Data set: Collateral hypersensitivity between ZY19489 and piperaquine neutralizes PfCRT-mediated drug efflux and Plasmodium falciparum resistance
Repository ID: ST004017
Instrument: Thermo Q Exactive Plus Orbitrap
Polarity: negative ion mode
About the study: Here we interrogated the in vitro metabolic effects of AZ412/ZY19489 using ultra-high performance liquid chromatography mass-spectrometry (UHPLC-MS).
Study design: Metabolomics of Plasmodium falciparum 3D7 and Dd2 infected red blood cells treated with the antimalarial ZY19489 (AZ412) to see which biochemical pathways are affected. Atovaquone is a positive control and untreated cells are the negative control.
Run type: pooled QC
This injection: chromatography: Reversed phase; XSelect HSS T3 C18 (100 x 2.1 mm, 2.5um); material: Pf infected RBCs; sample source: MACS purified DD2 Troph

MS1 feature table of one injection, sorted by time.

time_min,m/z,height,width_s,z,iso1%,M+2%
8.11,159.011,1.4e5,88,-,-,-
8.11,264.137,1.1e5,33,-,-,-
8.11,211.074,1.1e5,28,-,-,-
8.11,175.017,9.6e4,39,-,-,-
8.11,173.022,8.8e4,45,-,-,-
8.11,153.018,8.8e4,60,-,-,-
8.11,167.031,7.6e4,54,-,-,-
8.20,194.095,6.9e4,42,-,-,-
8.21,108.012,7.6e4,67,-,-,-
8.25,109.009,1.5e5,74,-,-,-
8.26,163.061,5.3e5,130,1,7,-
8.26,171.103,4.1e5,376,-,-,-
8.26,211.001,1.9e5,8,-,-,-
8.26,189.021,6.6e4,23,-,-,-
8.28,290.044,6.9e4,7,-,-,-
8.29,334.034,4.0e5,8,1,12,-
8.31,205.053,8.7e4,76,-,-,-
8.31,161.026,7.6e4,26,-,-,-
8.31,249.055,6.9e4,6,-,-,-
8.33,176.037,4.6e5,97,1,7,-
8.33,119.035,2.4e5,4,-,-,-
8.33,229.012,2.0e5,19,-,-,-
8.33,174.046,1.2e5,77,-,-,-
8.33,146.027,9.2e4,86,-,-,-
8.34,110.985,8.5e4,8,-,-,-
8.37,161.026,7.8e4,6,-,-,-
8.39,247.094,1.0e5,6,-,-,-
8.41,119.035,1.9e5,3,-,-,-
8.41,175.098,1.5e5,85,-,-,-
8.42,178.973,1.0e5,69,-,-,-
8.42,199.018,9.7e4,73,-,-,-
8.47,185.043,7.2e4,59,-,-,-
8.49,107.013,7.4e4,69,-,-,-
8.53,133.051,7.5e4,12,-,-,-
8.55,175.042,5.4e5,75,-,-,-
8.57,161.026,7.9e4,11,-,-,-
8.60,158.082,1.3e5,99,-,-,-
8.60,150.023,1.1e5,73,-,-,-
8.60,198.022,9.6e4,73,-,-,-
8.65,99.045,1.2e5,98,-,-,-
